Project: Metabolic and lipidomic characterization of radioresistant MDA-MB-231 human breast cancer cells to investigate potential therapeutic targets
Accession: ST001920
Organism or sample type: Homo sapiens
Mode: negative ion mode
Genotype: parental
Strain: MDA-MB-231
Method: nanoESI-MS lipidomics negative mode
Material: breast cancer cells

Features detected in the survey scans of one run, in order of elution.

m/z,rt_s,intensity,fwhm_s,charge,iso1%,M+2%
595.8,1,3.8e3,5,-,-,-
558.4,1,3.5e3,1,-,-,-
861.6,1,3.6e3,2,-,-,-
510.4,1,3.3e3,1,-,-,-
630.3,1,2.7e3,1,-,-,-
568.3,1,5.1e3,4,-,-,-
581.1,1,2.3e3,1,-,-,-
581.9,2,3.1e3,1,-,-,-
591.6,2,2.2e3,2,-,-,-
888.6,2,3.2e3,3,-,-,-
1066.8,2,2.5e3,4,-,-,-
552.3,2,2.7e3,4,-,-,-
610.2,2,6.0e3,2,-,-,-
761.4,2,5.1e3,2,-,-,-
838.4,2,2.2e3,5,-,-,-
806.5,2,3.3e3,6,-,-,-
775.6,2,3.2e3,3,-,-,-
511.3,2,4.6e3,3,-,-,-
627.2,2,2.2e3,2,-,-,-
533.0,3,2.9e3,2,-,-,-
593.4,3,2.5e3,1,-,-,-
1068.1,3,2.2e3,1,-,-,-
785.0,3,4.5e3,3,-,-,-
507.1,3,2.2e3,2,-,-,-
787.7,3,6.1e3,2,-,-,-
809.5,3,3.4e3,3,-,-,-
577.6,3,3.5e3,3,-,-,-
750.6,3,2.3e3,4,-,-,-
587.9,3,5.2e3,8,-,-,-
722.6,3,3.0e3,3,-,-,-
831.2,3,2.6e3,8,-,-,-
888.6,3,3.8e3,5,-,-,-
590.3,3,3.7e3,1,-,-,-
774.6,3,3.3e3,3,-,-,-
533.9,3,2.9e3,3,-,-,-
773.8,3,2.7e3,1,-,-,-
1039.5,3,2.6e3,3,-,-,-
600.8,3,2.5e3,1,-,-,-
791.5,3,2.3e3,4,1,73,-
818.2,3,3.0e3,3,-,-,-
618.2,3,3.0e3,4,-,-,-
838.6,3,2.5e3,1,-,-,-
582.3,3,5.6e3,5,-,-,-
608.2,4,5.7e3,3,-,-,-
861.5,4,3.5e3,3,-,-,-
630.7,4,2.7e3,9,-,-,-
630.2,4,2.5e3,3,-,-,-
837.7,4,2.1e3,2,-,-,-
789.8,4,3.8e3,2,-,-,-
818.4,4,3.6e3,3,-,-,-
863.3,4,2.9e3,1,-,-,-
600.0,4,2.6e3,13,-,-,-
561.6,4,5.9e3,1,-,-,-
593.1,4,3.2e3,6,-,-,-
783.5,4,2.8e3,7,-,-,-
579.8,4,2.7e3,2,-,-,-
746.7,4,2.4e3,4,-,-,-
630.1,4,2.4e3,4,-,-,-
832.9,4,2.1e3,3,-,-,-
886.6,4,5.1e3,4,-,-,-
595.4,4,4.6e3,2,-,-,-
609.6,4,3.8e3,2,-,-,-
888.3,4,2.9e3,1,-,-,-
832.1,4,2.5e3,8,-,-,-
808.5,4,3.5e3,3,-,-,-
507.1,4,3.0e3,7,-,-,-
532.8,4,2.4e3,8,-,-,-
1063.6,4,2.4e3,7,-,-,-
535.8,4,6.0e3,3,-,-,-
835.8,4,3.9e3,2,-,-,-
580.3,4,3.3e3,2,-,-,-
582.2,4,3.8e3,1,-,-,-
773.6,5,2.5e3,3,-,-,-
596.3,5,5.1e3,5,-,-,-
836.5,5,4.1e3,3,-,-,-
534.3,5,3.5e3,1,-,-,-
533.3,5,3.4e3,4,-,-,-
805.1,5,2.4e3,3,-,-,-
819.6,5,2.4e3,1,-,-,-
618.3,5,2.3e3,5,-,-,-
1038.3,5,2.2e3,3,-,-,-
1037.7,5,2.2e3,6,-,-,-
560.2,5,5.4e3,10,-,-,-
889.6,5,3.1e3,7,-,-,-
1064.5,5,2.8e3,1,-,-,-
610.1,5,5.6e3,10,-,-,-
538.5,5,5.0e3,4,-,-,-
844.4,5,2.4e3,12,-,-,-
742.6,5,2.4e3,3,-,-,-
804.7,5,2.1e3,5,-,-,-
835.6,5,5.3e3,7,-,-,-
718.6,5,3.9e3,5,-,-,-
591.9,5,3.9e3,6,-,-,-
613.4,5,4.4e3,5,-,-,-
592.4,5,3.8e3,2,-,-,-
634.2,5,2.3e3,6,-,-,-
1068.8,5,2.2e3,3,1,73,-
778.5,5,2.1e3,7,-,-,-
589.0,5,4.6e3,1,-,-,-
540.2,5,3.5e3,9,-,-,-
551.0,5,3.4e3,10,-,-,-
766.5,5,2.6e3,5,-,-,-
591.5,5,2.4e3,4,-,-,-
595.1,5,4.6e3,3,-,-,-
784.1,5,3.6e3,16,-,-,-
821.6,5,2.9e3,3,-,-,-
631.3,5,2.6e3,6,-,-,-
819.4,5,2.6e3,2,-,-,-
806.0,5,2.4e3,2,-,-,-
624.3,5,2.3e3,4,-,-,-
819.8,5,2.3e3,2,-,-,-
625.2,5,2.2e3,4,-,-,-
718.6,6,4.5e3,5,-,-,-
776.6,6,3.5e3,5,1,68,-
557.6,6,2.6e3,6,-,-,-
889.8,6,2.5e3,1,-,-,-
622.2,6,2.4e3,10,-,-,-
1038.2,6,2.2e3,6,-,-,-
789.5,6,5.2e3,13,1,68,-
550.2,6,3.8e3,3,-,-,-
1067.1,6,2.4e3,9,-,-,-
608.4,6,6.2e3,16,-,-,-
578.4,6,4.3e3,3,-,-,-
591.7,6,3.2e3,1,-,-,-
533.7,6,2.9e3,5,-,-,-
534.2,6,4.4e3,4,-,-,-
642.0,6,2.3e3,12,-,-,-
579.9,6,2.4e3,3,-,-,-
1064.0,6,2.1e3,5,-,-,-
538.9,6,6.1e3,2,-,-,-
863.6,6,5.9e3,2,-,-,-
593.5,6,4.3e3,3,-,-,-
757.7,6,4.0e3,5,-,-,-
832.6,6,2.9e3,2,-,-,-
567.6,6,2.8e3,1,-,-,-
580.1,6,3.1e3,8,-,-,-
776.5,6,3.0e3,2,-,-,-
619.2,6,2.5e3,1,-,-,-
749.5,6,2.3e3,5,-,-,-
533.3,6,2.3e3,1,-,-,-
1086.7,6,2.2e3,8,-,-,-
591.2,6,3.4e3,4,-,-,-
617.1,6,3.0e3,7,-,-,-
607.5,6,2.7e3,1,-,-,-
618.0,6,2.6e3,3,-,-,-
508.7,7,5.3e3,1,-,-,-
632.3,7,3.5e3,5,-,-,-
614.0,7,3.5e3,8,-,-,-
864.6,7,3.5e3,3,1,59,-
837.5,7,2.3e3,8,-,-,-
598.3,7,2.7e3,8,-,-,-
630.6,7,2.1e3,2,-,-,-
748.6,7,4.5e3,5,-,-,-
550.4,7,2.9e3,3,-,-,-
784.7,7,2.7e3,1,-,-,-
1014.6,7,2.2e3,4,-,-,-
558.3,7,5.2e3,7,-,-,-
588.6,7,3.7e3,5,-,-,-
1042.6,7,3.1e3,5,-,-,-
836.8,7,2.8e3,1,-,-,-
889.6,7,2.6e3,5,-,-,-
584.0,7,6.1e3,1,-,-,-
761.2,7,5.8e3,6,1,47,29
550.1,7,4.0e3,6,-,-,-
581.9,7,3.6e3,2,-,-,-
1066.7,7,2.9e3,2,-,-,-
640.2,7,2.7e3,2,-,-,-
808.3,7,4.4e3,2,-,-,-
559.8,7,4.0e3,9,-,-,-
785.2,7,4.0e3,1,-,-,-
776.6,7,3.8e3,3,-,-,-
758.7,7,3.6e3,2,-,-,-
836.1,7,2.9e3,2,-,-,-
1068.4,7,2.7e3,9,-,-,-
582.4,7,5.0e3,10,-,-,-
510.3,7,3.8e3,9,-,-,-
508.6,7,3.7e3,2,-,-,-
613.2,7,3.3e3,1,-,-,-
597.2,7,3.0e3,6,-,-,-
722.6,7,2.6e3,6,-,-,-
792.4,7,2.3e3,2,1,51,-
594.7,8,5.7e3,2,-,-,-
808.7,8,4.6e3,6,-,-,-
567.4,8,4.0e3,1,-,-,-
588.8,8,3.4e3,2,-,-,-
1065.8,8,2.9e3,4,-,-,-
549.2,8,2.8e3,8,-,-,-
806.4,8,2.7e3,11,-,-,-
863.1,8,2.4e3,2,-,-,-
883.5,8,2.4e3,5,-,-,-
1037.4,8,2.3e3,5,-,-,-
590.8,8,2.7e3,6,-,-,-
862.5,8,2.5e3,5,-,-,-
577.2,8,2.2e3,2,-,-,-
609.8,8,4.1e3,1,-,-,-
607.3,8,3.6e3,1,-,-,-
1039.2,8,2.8e3,5,-,-,-
566.7,8,3.3e3,1,-,-,-
569.3,8,2.9e3,4,-,-,-
819.5,8,2.7e3,3,1,67,-
